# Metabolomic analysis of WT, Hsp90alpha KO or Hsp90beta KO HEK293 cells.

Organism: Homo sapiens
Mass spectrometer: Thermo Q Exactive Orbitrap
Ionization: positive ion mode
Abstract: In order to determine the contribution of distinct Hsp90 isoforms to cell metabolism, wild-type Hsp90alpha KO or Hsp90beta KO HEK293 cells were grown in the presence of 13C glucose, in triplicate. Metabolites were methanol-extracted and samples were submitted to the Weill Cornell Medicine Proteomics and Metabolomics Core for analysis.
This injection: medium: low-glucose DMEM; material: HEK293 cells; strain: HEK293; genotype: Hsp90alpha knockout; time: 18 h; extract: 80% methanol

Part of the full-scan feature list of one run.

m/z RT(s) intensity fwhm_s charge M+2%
206.055 1172 1.5e5 7 - -
200.023 1172 1.5e5 8 - -
114.066 1172 1.3e5 7 - -
262.981 1172 1.2e5 7 - -
147.113 1172 1.0e5 8 1 -
241.049 1172 8.6e4 8 1 -
202.180 1172 7.6e4 7 - -
171.113 1172 7.5e4 7 - -
124.024 1172 7.4e4 8 - -
322.077 1172 7.2e4 8 - -
218.984 1172 6.9e4 8 - -
222.055 1172 6.5e4 8 1 -
98.975 1172 5.7e4 8 - -
237.979 1172 5.7e4 8 - -
212.043 1172 5.6e4 7 - -
142.035 1172 5.5e4 7 - -
223.075 1172 5.4e4 8 - -
234.077 1172 5.3e4 7 - -
177.958 1172 5.1e4 8 - -
199.039 1172 4.6e4 8 - -
225.029 1172 4.5e4 8 - -
130.086 1172 4.4e4 7 - -
156.077 1172 4.4e4 8 - -
194.085 1172 4.3e4 7 - -
188.176 1172 4.3e4 7 - -
344.059 1172 4.2e4 7 - -
206.027 1172 4.2e4 7 - -
120.066 1172 3.9e4 8 - -
279.005 1172 3.8e4 8 - -
169.145 1172 3.8e4 7 - -
152.057 1172 3.7e4 7 - -
428.037 1172 3.4e4 4 - -
218.033 1172 3.3e4 8 - -
199.001 1172 3.3e4 4 - -
348.070 1172 3.1e4 8 - -
203.053 1172 3.0e4 7 - -
225.072 1172 2.9e4 8 - -
206.055 1179 2.8e4 21 - -
81.045 1180 5.5e4 8 - -
200.023 1180 5.0e4 14 - -
114.091 1180 4.0e4 6 - -
74.096 1180 3.8e4 10 - -
120.066 1183 3.4e4 8 - -
98.071 1184 3.4e5 6 1 -
83.060 1184 1.3e5 6 - -
123.079 1184 8.2e4 21 1 15
85.076 1184 5.4e4 6 - -
99.055 1184 3.1e4 7 - -
102.055 1185 1.2e5 10 1 -
100.063 1185 2.8e4 8 - -
148.060 1190 1.4e5 19 1 2
130.159 1190 6.9e4 12 - -
142.948 1190 3.9e4 12 - -
144.982 1190 3.4e4 11 - -
308.091 1194 7.1e4 15 - -
322.077 1194 4.9e4 26 - -
212.043 1194 4.5e4 26 - -
223.075 1194 4.2e4 21 - -
98.047 1196 3.7e5 4 - -
112.063 1196 3.2e5 4 - -
142.097 1196 7.8e4 4 - -
84.081 1198 2.2e5 5 - -
74.160 1198 9.3e4 5 - -
176.961 1198 8.3e4 4 - -
124.076 1199 9.2e4 8 - -
235.169 1199 3.9e4 13 - -
91.050 1200 4.4e4 9 - -
95.060 1202 3.5e5 14 - -
88.076 1202 2.8e5 7 - -
101.034 1202 1.5e5 14 - -
114.073 1202 1.1e5 13 - -
113.060 1202 9.3e4 12 - -
98.096 1202 8.2e4 13 - -
101.096 1202 7.8e4 13 - -
104.034 1202 7.3e4 13 - -
79.029 1202 7.0e4 13 - -
89.060 1202 5.6e4 14 - -
169.097 1202 5.6e4 16 - -
111.044 1202 4.9e4 11 - -
71.085 1202 4.5e4 12 - -
177.077 1202 3.2e4 13 - -
140.002 1203 3.9e5 5 - -
145.097 1203 3.4e5 12 1 -
129.102 1203 2.7e5 13 - -
142.097 1203 2.6e5 11 - -
138.102 1203 2.5e5 12 - -
128.081 1203 2.3e5 11 - -
112.050 1203 1.8e5 11 - -
111.055 1203 1.8e5 12 - -
156.113 1203 1.7e5 13 - -
124.094 1203 1.7e5 12 - -
133.061 1203 1.5e5 13 - -
144.065 1203 1.4e5 13 - -
131.081 1203 1.2e5 13 - -
159.076 1203 1.1e5 11 - -
130.134 1203 1.1e5 16 - -
150.102 1203 1.1e5 16 - -
152.118 1203 9.5e4 13 - -
129.054 1203 8.9e4 11 - -
144.076 1203 8.7e4 11 - -
125.107 1203 8.6e4 14 - -
74.158 1203 8.5e4 16 - -
155.081 1203 8.0e4 9 - -
169.145 1203 8.0e4 14 - -
162.014 1203 7.8e4 16 - -
185.092 1203 7.7e4 11 - -
158.092 1203 7.6e4 13 - -
138.055 1203 7.5e4 12 - -
145.061 1203 7.1e4 13 - -
171.124 1203 6.9e4 12 - -
157.097 1203 6.8e4 9 - -
74.160 1203 6.3e4 13 - -
165.051 1203 6.1e4 12 - -
113.034 1203 5.9e4 12 - -
168.076 1203 5.7e4 16 - -
111.117 1203 5.6e4 13 - -
170.128 1203 5.5e4 11 - -
127.039 1203 5.3e4 11 - -
200.023 1203 5.3e4 17 - -
182.092 1203 5.2e4 13 - -
132.113 1203 5.1e4 16 - -
113.096 1203 5.0e4 13 - -
140.077 1203 4.9e4 14 - -
141.113 1203 4.8e4 12 - -
158.129 1203 4.6e4 12 - -
171.101 1203 4.5e4 9 - -
141.077 1203 4.4e4 16 - -
185.139 1203 4.3e4 12 - -
166.061 1203 4.1e4 12 - -
172.071 1203 3.9e4 17 - -
157.080 1203 3.9e4 13 - -
179.129 1203 3.8e4 14 - -
154.159 1203 3.6e4 12 - -
186.123 1203 3.5e4 13 - -
143.118 1203 3.4e4 16 - -
160.108 1203 3.4e4 17 - -
125.034 1203 3.3e4 13 - -
86.023 1203 3.3e4 12 - -
137.045 1203 3.2e4 13 - -
173.081 1203 3.2e4 12 - -
155.118 1203 3.2e4 13 - -
167.081 1203 3.1e4 14 - -
149.088 1203 3.1e4 7 - -
158.056 1203 3.0e4 14 - -
104.888 1203 3.0e4 11 - -
113.071 1204 3.7e5 11 - -
114.066 1204 3.5e5 12 - -
117.066 1204 3.1e5 13 - -
116.070 1204 2.7e5 11 - -
141.066 1204 2.5e5 8 - -
115.086 1204 1.8e5 11 - -
115.050 1204 1.8e5 12 - -
114.055 1204 1.8e5 11 - -
116.082 1204 1.7e5 11 - -
143.081 1204 1.7e5 11 - -
118.086 1204 1.5e5 11 - -
111.066 1204 1.3e5 14 - -
88.039 1204 1.1e5 13 - -
121.063 1204 6.7e4 16 - -
139.111 1204 6.6e4 9 - -
112.039 1204 5.8e4 13 - -
115.112 1204 5.7e4 13 - -
93.045 1204 5.3e4 11 - -
131.045 1204 4.7e4 13 - -
143.045 1204 4.2e4 13 - -
151.050 1204 4.0e4 9 - -
146.045 1204 3.3e4 14 - -
115.039 1204 3.2e4 9 - -
158.045 1204 2.9e4 10 - -
97.065 1204 2.8e4 9 - -
125.071 1206 3.9e5 11 1 22
180.159 1206 2.7e5 9 1 -
164.118 1206 2.3e5 12 - -
403.232 1206 2.2e5 12 1 -
129.066 1206 2.1e5 11 - -
157.060 1206 1.8e5 11 - -
127.111 1206 1.7e5 11 - -
120.056 1206 1.7e5 12 - -
143.106 1206 1.7e5 11 - -
132.065 1206 1.7e5 13 - -
129.091 1206 1.6e5 9 - -
115.075 1206 1.4e5 11 - -
131.118 1206 1.3e5 12 - -
139.050 1206 1.3e5 9 - -
157.122 1206 9.8e4 12 - -
136.050 1206 9.2e4 12 - -
329.004 1206 8.4e4 16 - -
157.086 1206 8.1e4 11 - -
175.097 1206 7.8e4 13 - -
159.113 1206 7.6e4 9 - -
146.081 1206 7.1e4 13 - -
84.064 1206 7.0e4 16 - -
155.070 1206 6.9e4 12 - -
142.122 1206 6.8e4 11 - -
123.075 1206 6.7e4 10 - -
211.131 1206 5.8e4 14 - -
129.127 1206 5.7e4 10 - -
109.063 1206 5.7e4 13 - -
168.065 1206 5.6e4 14 - -
128.034 1206 4.9e4 12 - -
201.066 1206 4.9e4 13 - -
137.059 1206 4.8e4 13 - -
194.116 1206 4.6e4 12 - -
174.112 1206 4.5e4 12 - -
180.089 1206 4.5e4 11 - -
154.050 1206 4.5e4 9 - -
187.071 1206 4.4e4 10 - -
172.108 1206 4.3e4 16 - -
262.129 1206 4.3e4 11 - -
174.160 1206 4.3e4 9 - -
131.070 1206 4.1e4 12 - -
187.107 1206 4.0e4 11 - -
74.157 1206 4.0e4 8 - -
84.068 1206 4.0e4 13 - -
159.101 1206 4.0e4 7 - -
169.122 1206 3.8e4 12 - -
172.144 1206 3.4e4 12 - -
175.071 1206 3.4e4 10 - -
204.123 1206 3.3e4 9 - -
169.061 1206 3.2e4 11 - -
183.138 1206 3.1e4 12 - -
193.108 1206 3.0e4 16 - -
331.002 1206 3.0e4 12 - -
83.085 1206 2.8e4 9 - -
136.087 1207 3.9e5 13 - -
195.135 1207 3.3e5 8 - -
132.102 1207 3.3e5 13 - -
151.098 1207 3.2e5 13 - -
138.066 1207 2.9e5 9 - -
391.283 1207 2.5e5 12 1 -
128.070 1207 2.3e5 13 - -
199.169 1207 2.2e5 9 - -
137.094 1207 2.0e5 9 - -
170.096 1207 2.0e5 12 - -
128.045 1207 2.0e5 9 - -
141.091 1207 2.0e5 9 - -
139.098 1207 1.9e5 13 - -
154.097 1207 1.7e5 13 - -
165.113 1207 1.6e5 16 - -
152.082 1207 1.6e5 12 - -
239.113 1207 1.6e5 8 - -
127.050 1207 1.5e5 9 - -
171.149 1207 1.5e5 9 - -
197.103 1207 1.5e5 12 - -
126.055 1207 1.4e5 9 - -
136.076 1207 1.4e5 9 - -
238.129 1207 1.4e5 9 - -
165.077 1207 1.2e5 9 - -
220.082 1207 1.2e5 8 - -
108.055 1207 1.1e5 16 - -
327.007 1207 1.0e5 12 - -
142.061 1207 9.9e4 13 - -
221.103 1207 9.4e4 9 - -
219.135 1207 9.1e4 8 - -
152.045 1207 8.5e4 9 - -
150.079 1207 8.4e4 13 - -
304.248 1207 8.3e4 7 - -
214.089 1207 8.2e4 9 - -
148.087 1207 8.1e4 16 - -
259.190 1207 8.0e4 9 - -
190.108 1207 8.0e4 13 - -
169.085 1207 7.8e4 11 - -
142.050 1207 7.4e4 13 - -
158.081 1207 7.4e4 12 - -
160.097 1207 7.3e4 12 - -
181.108 1207 7.3e4 12 - -
220.119 1207 7.2e4 12 - -
128.107 1207 7.1e4 12 - -
171.076 1207 6.8e4 12 - -
144.102 1207 6.8e4 12 - -
170.081 1207 6.2e4 12 - -
113.066 1207 6.2e4 11 - -
169.072 1207 6.1e4 12 - -
197.153 1207 6.0e4 12 - -
162.090 1207 6.0e4 12 - -
160.060 1207 5.9e4 9 - -
154.061 1207 5.9e4 9 - -
141.102 1207 5.7e4 13 - -
172.096 1207 5.7e4 9 - -
136.021 1207 5.6e4 9 - -
138.090 1207 5.6e4 9 - -
185.153 1207 5.5e4 12 - -
155.106 1207 5.4e4 12 - -
126.079 1207 5.4e4 12 - -
188.092 1207 5.2e4 11 - -
183.076 1207 5.2e4 12 - -
172.060 1207 5.1e4 9 - -
144.040 1207 5.0e4 14 - -
171.138 1207 4.9e4 13 - -
243.135 1207 4.8e4 12 - -
127.061 1207 4.8e4 9 - -
151.061 1207 4.6e4 9 - -
177.103 1207 4.6e4 11 - -
173.092 1207 4.5e4 12 - -
173.128 1207 4.4e4 9 - -
162.076 1207 4.2e4 13 - -
147.079 1207 4.2e4 16 - -
174.076 1207 4.1e4 12 - -
183.087 1207 4.0e4 12 - -
181.158 1207 3.9e4 12 - -
177.113 1207 3.8e4 16 - -
165.066 1207 3.7e4 10 - -
216.196 1207 3.6e4 11 - -
144.138 1207 3.5e4 12 - -
213.148 1207 3.5e4 12 - -
279.159 1207 3.4e4 12 - -
154.086 1207 3.4e4 13 - -
199.071 1207 3.4e4 9 - -
192.124 1207 3.3e4 12 - -
236.112 1207 3.2e4 11 - -
186.076 1207 3.2e4 16 - -
201.087 1207 3.2e4 12 - -
184.096 1207 3.2e4 4 - -
150.055 1207 3.2e4 12 - -
145.049 1207 3.1e4 8 - -
194.129 1207 3.1e4 12 - -
171.087 1207 3.0e4 16 - -
130.086 1208 2.3e5 13 - -
107.070 1208 1.1e5 13 - -
169.108 1208 1.0e5 12 - -
154.134 1208 7.6e4 12 - -
170.092 1208 7.1e4 14 - -
108.068 1208 6.6e4 13 - -
183.124 1208 5.8e4 12 - -
127.106 1208 5.1e4 14 - -
143.070 1208 5.0e4 13 - -
184.108 1208 4.6e4 13 - -
173.139 1208 4.3e4 11 - -
155.045 1208 4.2e4 12 - -
133.097 1208 3.4e4 9 - -
164.093 1208 3.4e4 16 - -
186.087 1208 3.1e4 17 - -
155.129 1211 7.7e4 12 - -
214.987 1211 7.5e4 5 - -
171.113 1211 5.9e4 13 - -
137.071 1211 5.7e4 13 - -
199.001 1211 5.5e4 19 - -
128.143 1211 3.8e4 13 - -
